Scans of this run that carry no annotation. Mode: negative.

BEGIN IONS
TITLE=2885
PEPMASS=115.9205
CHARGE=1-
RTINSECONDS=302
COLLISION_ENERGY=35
115.9202 81
99.9252 100
65.0787 39
52.9541 41
END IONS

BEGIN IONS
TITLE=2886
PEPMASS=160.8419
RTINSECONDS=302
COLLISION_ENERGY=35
160.8416 100
98.9684 38
80.0985 41
77.0598 42
75.9894 36
73.9333 46
59.0134 44
54.0699 39
END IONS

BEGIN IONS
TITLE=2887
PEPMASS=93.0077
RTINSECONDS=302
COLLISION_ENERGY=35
89.1038 100
85.4462 72
84.4042 81
69.2184 81
63.8568 93
60.8318 89
53.3558 71
END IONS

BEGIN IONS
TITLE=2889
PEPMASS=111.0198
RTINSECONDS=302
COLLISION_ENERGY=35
108.3543 85
99.1808 100
78.9585 87
73.0095 85
67.2330 76
56.7186 75
56.1494 73
55.5231 79
51.2530 66
END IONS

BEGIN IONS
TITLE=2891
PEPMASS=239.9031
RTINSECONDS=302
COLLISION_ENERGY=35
226.0490 67
202.1542 70
150.0011 100
149.9870 81
105.9854 68
100.8770 69
85.0643 75
62.9840 80
END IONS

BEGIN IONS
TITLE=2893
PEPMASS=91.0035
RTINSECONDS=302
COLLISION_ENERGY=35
83.2525 100
83.2344 89
81.7298 86
71.1133 93
69.6631 87
61.8586 81
60.4708 76
58.9952 87
END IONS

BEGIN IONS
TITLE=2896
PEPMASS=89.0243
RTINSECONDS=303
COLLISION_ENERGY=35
89.0241 100
76.2332 18
66.2895 16
59.7203 19
59.7075 19
END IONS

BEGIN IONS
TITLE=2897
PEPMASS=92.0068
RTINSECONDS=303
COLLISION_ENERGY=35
80.6755 94
79.9448 98
79.0963 93
74.4796 100
55.7628 87
55.7167 98
54.7675 77
END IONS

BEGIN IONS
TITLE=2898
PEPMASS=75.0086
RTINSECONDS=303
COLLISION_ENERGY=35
75.0084 100
72.9830 19
65.0926 19
64.6783 16
55.7843 18
50.8473 16
END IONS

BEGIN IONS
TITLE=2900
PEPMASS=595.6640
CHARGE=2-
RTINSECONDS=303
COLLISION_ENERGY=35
865.0813 5
788.3300 7
603.2642 11
595.6631 100
554.9312 5
470.8648 6
442.1943 8
402.9931 25
384.9840 13
362.4549 5
323.0281 5
305.0175 9
296.6057 5
272.9570 9
208.4908 6
158.9248 20
143.5217 5
111.0195 11
96.9693 6
78.9587 30
63.2354 5
61.9879 5
END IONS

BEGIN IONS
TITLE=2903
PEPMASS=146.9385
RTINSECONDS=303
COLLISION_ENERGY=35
61.9881 100
END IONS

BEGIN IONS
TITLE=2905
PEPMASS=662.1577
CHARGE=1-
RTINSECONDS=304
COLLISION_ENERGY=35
662.1586 66
389.0593 34
357.0899 34
332.3039 30
256.9409 29
141.1553 30
78.9586 100
65.8916 28
END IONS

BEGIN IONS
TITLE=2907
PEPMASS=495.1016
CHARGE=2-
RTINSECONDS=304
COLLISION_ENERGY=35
718.1153 60
581.8146 51
512.7993 54
495.1003 100
389.8766 46
253.2455 49
176.6652 42
158.9056 49
143.6185 50
143.0460 54
128.9228 42
128.0350 68
123.5748 54
85.9784 45
78.9586 57
63.0563 48
61.3229 47
57.0308 42
54.2612 43
53.8853 45
52.4513 42
END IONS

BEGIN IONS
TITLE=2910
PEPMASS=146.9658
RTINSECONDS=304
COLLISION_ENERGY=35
61.9881 100
END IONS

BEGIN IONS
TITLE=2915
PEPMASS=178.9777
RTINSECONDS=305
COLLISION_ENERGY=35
176.3899 13
135.4138 14
134.9877 75
102.7216 13
101.4369 12
90.9978 100
73.1328 11
70.3177 14
64.6199 11
58.9858 11
END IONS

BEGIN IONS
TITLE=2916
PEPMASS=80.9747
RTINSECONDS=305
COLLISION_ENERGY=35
55.3568 100
52.9618 83
52.2725 81
51.4628 79
END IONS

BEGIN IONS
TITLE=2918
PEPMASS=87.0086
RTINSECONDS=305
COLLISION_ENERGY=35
87.0084 100
65.8672 56
57.6084 59
END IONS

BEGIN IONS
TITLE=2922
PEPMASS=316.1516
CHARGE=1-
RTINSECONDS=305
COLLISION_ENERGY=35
281.1142 17
274.7969 9
219.8456 21
180.9719 11
122.0828 9
112.9852 100
105.0756 9
102.0207 9
61.9880 10
61.0334 9
END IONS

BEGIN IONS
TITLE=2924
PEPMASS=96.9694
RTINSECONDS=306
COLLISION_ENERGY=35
86.9717 9
79.9571 68
78.9587 100
END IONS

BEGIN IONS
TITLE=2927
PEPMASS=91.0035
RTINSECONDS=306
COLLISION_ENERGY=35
88.7380 89
85.1354 89
84.0643 93
73.1063 100
71.8802 97
71.3390 91
60.2822 97
END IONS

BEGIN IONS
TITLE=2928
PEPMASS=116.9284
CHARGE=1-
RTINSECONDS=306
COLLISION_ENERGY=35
116.9283 86
99.9255 100
74.9409 4
73.0293 21
62.9525 4
61.9903 4
END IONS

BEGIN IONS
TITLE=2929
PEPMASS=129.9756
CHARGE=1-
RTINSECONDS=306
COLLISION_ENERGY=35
61.9881 100
END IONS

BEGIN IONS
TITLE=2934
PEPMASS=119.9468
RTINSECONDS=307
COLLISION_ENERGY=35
86.1530 9
80.3273 8
61.9881 100
59.1607 8
END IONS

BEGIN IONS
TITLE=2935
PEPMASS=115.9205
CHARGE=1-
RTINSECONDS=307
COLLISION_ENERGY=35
115.9199 72
114.0903 44
99.9253 100
55.9310 53
END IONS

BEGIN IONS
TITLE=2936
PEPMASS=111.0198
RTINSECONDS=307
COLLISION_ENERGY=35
111.0194 90
76.4261 100
74.8702 85
71.2707 85
64.0516 94
58.4094 76
50.3417 93
END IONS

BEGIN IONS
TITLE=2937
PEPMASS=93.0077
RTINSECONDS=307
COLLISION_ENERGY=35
74.4943 75
63.4643 82
61.0286 76
58.0049 71
57.8101 100
54.0372 69
52.2372 77
END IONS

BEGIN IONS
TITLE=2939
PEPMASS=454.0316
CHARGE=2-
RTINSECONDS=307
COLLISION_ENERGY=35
869.9204 12
485.4453 11
408.0468 28
405.7121 11
366.0361 17
308.5895 15
284.7686 12
233.9942 34
224.2313 15
175.0812 12
173.5421 31
157.1029 13
145.7496 12
113.5309 11
107.9792 12
91.5884 13
78.9587 100
74.0065 20
68.5569 12
63.9228 12
62.1443 12
52.4230 13
END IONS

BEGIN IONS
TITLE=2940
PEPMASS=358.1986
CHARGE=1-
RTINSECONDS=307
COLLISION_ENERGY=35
154.0548 94
128.9538 93
91.1061 89
70.9537 100
68.0934 90
END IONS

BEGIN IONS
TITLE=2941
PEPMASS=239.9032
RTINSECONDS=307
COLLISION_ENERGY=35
207.8811 39
176.6623 42
173.5546 100
111.2532 33
105.4933 35
58.7781 33
57.9456 32
52.2340 35
END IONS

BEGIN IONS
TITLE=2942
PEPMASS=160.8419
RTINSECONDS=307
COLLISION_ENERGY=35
160.8419 100
150.0204 39
150.0059 39
149.9983 44
149.9915 43
104.9860 62
93.9319 31
74.0547 29
59.9891 29
54.0261 33
END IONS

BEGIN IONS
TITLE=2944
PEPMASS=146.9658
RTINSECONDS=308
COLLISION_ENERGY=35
61.9881 100
END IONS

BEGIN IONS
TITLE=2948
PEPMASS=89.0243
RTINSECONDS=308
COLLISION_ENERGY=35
89.0266 19
89.0241 100
72.0161 17
68.9246 19
END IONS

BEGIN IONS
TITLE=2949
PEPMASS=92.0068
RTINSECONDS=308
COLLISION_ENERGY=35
85.8210 88
56.8569 90
56.1411 100
END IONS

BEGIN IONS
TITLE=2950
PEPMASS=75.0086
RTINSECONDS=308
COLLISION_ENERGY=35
75.0084 100
72.2948 15
55.7279 15
54.2175 15
52.6541 14
END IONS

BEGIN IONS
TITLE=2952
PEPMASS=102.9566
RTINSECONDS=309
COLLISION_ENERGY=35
94.4931 100
69.4505 100
68.1433 94
64.4764 91
63.5426 97
62.3717 89
59.0176 80
58.5106 96
51.6857 80
51.6064 89
END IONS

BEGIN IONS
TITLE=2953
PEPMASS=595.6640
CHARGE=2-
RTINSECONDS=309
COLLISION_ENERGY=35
788.3320 11
665.8600 8
603.2646 12
595.6633 100
586.6556 11
532.2609 19
470.2257 8
454.6227 7
402.9951 31
392.0828 21
384.9848 13
324.0942 19
272.9572 15
158.9249 23
136.9865 7
130.1618 7
128.0347 8
119.0814 7
111.0196 12
78.9588 38
61.2876 6
57.8713 7
END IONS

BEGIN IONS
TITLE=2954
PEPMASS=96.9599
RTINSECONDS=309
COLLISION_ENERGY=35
96.9598 93
79.9570 54
78.9588 100
END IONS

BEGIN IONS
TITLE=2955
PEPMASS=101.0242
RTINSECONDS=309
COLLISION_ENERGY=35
65.7966 91
61.2528 92
52.9821 85
51.7331 100
END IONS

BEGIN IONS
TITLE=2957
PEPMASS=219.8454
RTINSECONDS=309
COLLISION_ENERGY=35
199.7434 47
195.7020 44
173.5539 100
161.0175 46
135.1472 45
119.4091 47
99.3771 43
94.6713 50
89.3449 42
59.2128 40
53.1105 42
51.7116 41
END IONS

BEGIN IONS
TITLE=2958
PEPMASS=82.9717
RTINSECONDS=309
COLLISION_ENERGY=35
77.0691 96
72.5067 94
70.9116 100
67.6056 91
57.3407 91
END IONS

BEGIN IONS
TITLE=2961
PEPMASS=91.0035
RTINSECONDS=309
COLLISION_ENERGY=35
82.5363 87
78.8236 85
69.3467 87
68.8011 90
61.0314 80
60.1335 100
53.7961 90
END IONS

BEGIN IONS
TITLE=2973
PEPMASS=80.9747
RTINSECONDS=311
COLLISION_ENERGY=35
76.9811 100
73.0335 74
71.4038 76
61.9051 74
51.7892 78
50.0952 85
END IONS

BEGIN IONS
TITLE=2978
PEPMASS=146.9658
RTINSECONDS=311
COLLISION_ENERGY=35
61.9881 100
END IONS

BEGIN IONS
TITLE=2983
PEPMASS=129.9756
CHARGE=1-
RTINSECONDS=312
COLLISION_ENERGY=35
61.9881 100
END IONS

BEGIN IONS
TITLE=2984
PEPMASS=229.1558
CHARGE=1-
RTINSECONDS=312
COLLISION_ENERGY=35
229.1550 100
221.1569 26
185.1652 36
182.9540 66
138.9644 55
116.0713 62
115.9467 30
END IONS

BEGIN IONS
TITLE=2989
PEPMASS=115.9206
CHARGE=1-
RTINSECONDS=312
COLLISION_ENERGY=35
115.9202 100
104.8892 60
99.9253 96
89.8858 54
END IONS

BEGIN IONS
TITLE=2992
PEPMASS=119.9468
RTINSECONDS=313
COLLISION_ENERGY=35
111.8973 7
92.1499 8
81.2527 7
69.3483 9
63.1567 7
61.9880 100
57.7716 7
55.8979 8
END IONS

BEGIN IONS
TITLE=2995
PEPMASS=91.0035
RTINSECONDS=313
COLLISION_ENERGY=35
80.1243 96
74.4415 97
63.8087 100
63.7385 88
55.8312 99
53.2020 90
52.9780 96
END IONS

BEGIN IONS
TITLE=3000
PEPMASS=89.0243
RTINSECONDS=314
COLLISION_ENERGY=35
89.0241 100
87.4340 12
72.3094 12
62.3727 13
59.7722 14
53.1057 14
END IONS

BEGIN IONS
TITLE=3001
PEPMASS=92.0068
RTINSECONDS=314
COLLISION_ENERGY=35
66.4507 100
57.7763 88
END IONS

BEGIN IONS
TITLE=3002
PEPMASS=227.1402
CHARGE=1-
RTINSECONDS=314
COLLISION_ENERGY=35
227.1395 100
162.9981 40
158.9782 32
151.0840 21
144.0907 22
142.9920 49
130.9831 90
102.9882 53
93.9088 41
92.9953 41
75.0088 20
END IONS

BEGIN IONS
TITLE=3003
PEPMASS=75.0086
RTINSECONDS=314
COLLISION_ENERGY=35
75.0084 100
65.6066 16
57.5280 18
54.0976 17
END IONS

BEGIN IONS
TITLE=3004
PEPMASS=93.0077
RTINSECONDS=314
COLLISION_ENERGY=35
64.2328 80
63.5240 100
56.6850 84
51.4114 75
50.1034 83
END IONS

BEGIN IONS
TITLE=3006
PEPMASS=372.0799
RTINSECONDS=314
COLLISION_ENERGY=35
239.2536 6
237.7677 7
224.9586 6
219.7478 8
145.9304 44
101.9405 27
61.9881 100
57.9368 7
END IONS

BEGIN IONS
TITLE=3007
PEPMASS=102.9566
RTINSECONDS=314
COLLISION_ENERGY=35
84.6269 86
84.4071 75
81.5738 91
80.7083 83
64.5147 86
55.9115 88
53.6308 99
51.5941 100
END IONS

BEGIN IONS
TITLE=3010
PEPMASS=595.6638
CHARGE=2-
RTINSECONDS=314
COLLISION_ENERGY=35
1166.5962 7
1065.8807 9
1008.7361 7
788.3305 10
595.6636 100
517.4969 7
402.9946 30
384.9843 10
308.8746 7
295.2338 9
272.9573 12
205.8841 8
180.3075 7
158.9248 28
150.0095 8
150.0026 11
141.3477 9
111.0196 14
96.9691 9
94.8043 7
78.9588 31
61.9880 8
END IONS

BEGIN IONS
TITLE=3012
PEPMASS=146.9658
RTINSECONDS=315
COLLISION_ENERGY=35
61.9881 100
END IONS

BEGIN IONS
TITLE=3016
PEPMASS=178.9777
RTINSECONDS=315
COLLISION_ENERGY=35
160.4392 16
136.1863 16
134.9873 83
90.9979 100
86.5755 16
69.3644 16
61.0324 16
END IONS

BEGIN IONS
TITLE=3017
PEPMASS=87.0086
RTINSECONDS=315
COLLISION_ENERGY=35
82.1023 81
79.2202 77
74.9586 73
60.9163 79
58.5641 100
50.1467 73
END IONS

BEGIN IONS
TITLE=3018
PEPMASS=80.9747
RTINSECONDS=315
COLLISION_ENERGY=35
75.1688 90
69.8570 87
69.4856 99
61.9756 100
61.2880 97
58.7862 87
END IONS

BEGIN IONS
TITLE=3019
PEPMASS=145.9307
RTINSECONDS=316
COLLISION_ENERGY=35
111.3167 29
95.0384 28
68.9911 26
61.9879 100
55.6204 26
50.4888 25
END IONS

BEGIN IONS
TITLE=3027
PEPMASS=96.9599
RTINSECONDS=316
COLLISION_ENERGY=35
96.9598 100
92.8692 6
79.9571 60
78.9588 73
END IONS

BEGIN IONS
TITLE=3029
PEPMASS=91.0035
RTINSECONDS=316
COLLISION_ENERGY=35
87.7194 71
79.6331 80
73.2416 80
64.6590 63
57.8045 100
55.9332 72
52.7420 68
END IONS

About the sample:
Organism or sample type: Vibrio cholerae
MS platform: Thermo Fusion Orbitrap
Run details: material: bacterial cells; strain: N16961 background; method: rp neg; sample source: Bacterial origin; factor: mutanat
Data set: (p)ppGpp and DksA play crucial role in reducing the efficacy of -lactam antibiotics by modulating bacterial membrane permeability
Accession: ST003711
